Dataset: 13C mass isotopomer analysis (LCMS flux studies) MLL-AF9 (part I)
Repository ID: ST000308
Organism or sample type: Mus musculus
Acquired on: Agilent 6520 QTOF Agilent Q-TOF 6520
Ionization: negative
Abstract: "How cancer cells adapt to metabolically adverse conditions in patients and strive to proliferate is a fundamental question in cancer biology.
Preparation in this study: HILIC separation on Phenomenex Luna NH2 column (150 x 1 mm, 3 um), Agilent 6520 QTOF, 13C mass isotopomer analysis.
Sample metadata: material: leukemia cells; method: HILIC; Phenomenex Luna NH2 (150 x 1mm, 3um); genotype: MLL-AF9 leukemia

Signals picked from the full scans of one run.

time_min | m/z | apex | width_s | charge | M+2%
32.71 | 400.052 | 1.2e3 | 52 | - | -
32.75 | 678.542 | 1.4e3 | 126 | - | -
32.78 | 393.281 | 1.4e3 | 7 | - | -
32.78 | 807.594 | 1.2e3 | 53 | - | -
32.80 | 465.145 | 4.2e3 | 23 | - | -
32.80 | 276.933 | 1.9e3 | 9 | - | -
32.81 | 705.547 | 1.2e3 | 46 | - | -
32.83 | 311.166 | 1.7e3 | 47 | - | -
32.83 | 795.563 | 1.1e3 | 7 | - | -
32.85 | 317.095 | 1.1e3 | 13 | - | -
32.86 | 326.035 | 2.3e3 | 90 | - | -
32.86 | 784.563 | 1.4e3 | 55 | - | -
32.90 | 805.990 | 1.9e3 | 7 | - | -
32.90 | 997.014 | 1.6e3 | 52 | - | -
32.90 | 271.154 | 1.3e3 | 46 | - | -
32.91 | 359.115 | 1.3e3 | 85 | - | -
32.91 | 672.606 | 1.3e3 | 33 | - | -
32.93 | 259.922 | 1.9e3 | 9 | - | -
32.93 | 824.518 | 1.6e3 | 22 | - | -
32.93 | 393.280 | 1.4e3 | 9 | - | -
32.95 | 289.058 | 2.5e3 | 57 | - | -
32.95 | 325.179 | 1.2e3 | 10 | - | -
32.98 | 865.586 | 2.9e3 | 98 | 1 | -
32.98 | 393.277 | 1.6e3 | 54 | - | -
33.00 | 654.559 | 1.3e3 | 44 | - | -
33.01 | 227.201 | 1.2e3 | 36 | - | -
33.03 | 821.597 | 2.7e3 | 16 | - | -
33.10 | 198.953 | 1.4e3 | 158 | - | -
33.13 | 728.559 | 1.6e3 | 9 | - | -
33.13 | 444.231 | 1.3e3 | 9 | - | -
33.15 | 715.183 | 1.3e3 | 111 | 1 | -
33.16 | 824.512 | 1.6e3 | 7 | - | -
33.16 | 445.229 | 1.4e3 | 26 | - | -
33.20 | 581.074 | 2.1e3 | 116 | - | -
33.21 | 465.149 | 4.0e3 | 4 | - | -
33.26 | 347.088 | 1.5e3 | 50 | - | -
33.26 | 698.175 | 1.3e3 | 133 | - | -
33.28 | 906.634 | 2.9e3 | 82 | - | -
33.28 | 687.600 | 2.4e3 | 32 | - | -
33.28 | 516.156 | 1.3e3 | 14 | - | -
33.30 | 892.638 | 2.2e3 | 84 | 1 | -
33.31 | 824.500 | 1.8e3 | 61 | 1 | 50
33.31 | 121.029 | 1.2e3 | 153 | - | -
33.33 | 907.637 | 1.7e3 | 68 | - | -
33.33 | 712.526 | 1.4e3 | 127 | 1 | -
33.36 | 465.144 | 4.1e3 | 9 | - | -
33.36 | 445.224 | 1.4e3 | 17 | - | -
33.38 | 822.595 | 1.9e3 | 32 | 1 | -
33.38 | 784.565 | 1.6e3 | 63 | - | -
33.38 | 370.242 | 1.4e3 | 68 | - | -
33.41 | 830.606 | 1.4e3 | 27 | - | -
33.41 | 445.229 | 1.4e3 | 44 | - | -
33.43 | 326.034 | 2.2e3 | 76 | - | -
33.45 | 347.088 | 1.5e3 | 57 | - | -
33.45 | 672.610 | 1.2e3 | 9 | - | -
33.50 | 677.530 | 2.1e3 | 11 | - | -
33.50 | 866.583 | 1.5e3 | 34 | - | -
33.51 | 465.148 | 4.2e3 | 13 | - | -
33.51 | 271.156 | 1.3e3 | 10 | - | -
33.51 | 679.542 | 1.2e3 | 86 | - | -
33.53 | 635.492 | 1.2e3 | 5 | - | -
33.55 | 667.296 | 1.5e3 | 63 | - | -
33.58 | 389.122 | 1.2e3 | 47 | - | -
33.60 | 176.043 | 1.2e3 | 35 | - | -
33.60 | 672.606 | 1.2e3 | 36 | 1 | -
33.63 | 793.575 | 1.3e3 | 149 | - | -
33.65 | 465.143 | 4.3e3 | 12 | - | -
33.66 | 517.277 | 1.4e3 | 43 | - | -
33.66 | 479.178 | 1.1e3 | 10 | 1 | -
33.68 | 757.564 | 1.3e3 | 64 | - | -
33.70 | 779.596 | 1.5e3 | 12 | - | -
33.71 | 773.153 | 1.7e3 | 87 | - | -
33.75 | 658.575 | 2.0e3 | 46 | - | -
33.75 | 795.617 | 1.3e3 | 29 | - | -
33.76 | 311.168 | 1.4e3 | 39 | - | -
33.81 | 775.549 | 2.2e3 | 85 | - | -
33.81 | 516.153 | 1.4e3 | 60 | - | -
33.83 | 261.055 | 2.0e3 | 35 | - | -
33.83 | 289.061 | 1.9e3 | 8 | - | -
33.83 | 249.972 | 1.4e3 | 26 | - | -
33.85 | 675.337 | 1.4e3 | 90 | - | -
33.86 | 832.632 | 2.0e3 | 224 | - | -
33.88 | 792.555 | 1.9e3 | 98 | - | -
33.90 | 289.058 | 2.1e3 | 19 | - | -
33.90 | 658.575 | 2.0e3 | 8 | - | -
33.90 | 393.278 | 1.7e3 | 52 | - | -
33.90 | 800.504 | 1.4e3 | 4 | - | -
33.91 | 368.247 | 2.5e3 | 25 | - | -
33.91 | 271.154 | 1.2e3 | 24 | - | -
33.91 | 864.653 | 1.1e3 | 74 | - | -
33.96 | 667.596 | 1.5e3 | 136 | - | -
33.96 | 724.510 | 1.2e3 | 13 | - | -
33.96 | 516.279 | 1.2e3 | 52 | - | -
34.06 | 466.148 | 1.9e3 | 35 | 1 | -
34.06 | 210.933 | 1.8e3 | 5 | - | -
34.06 | 672.612 | 1.2e3 | 8 | - | -
34.08 | 603.484 | 1.4e3 | 13 | - | -
34.08 | 417.322 | 1.2e3 | 57 | - | -
34.11 | 679.541 | 1.3e3 | 21 | - | -
34.13 | 822.610 | 1.6e3 | 25 | - | -
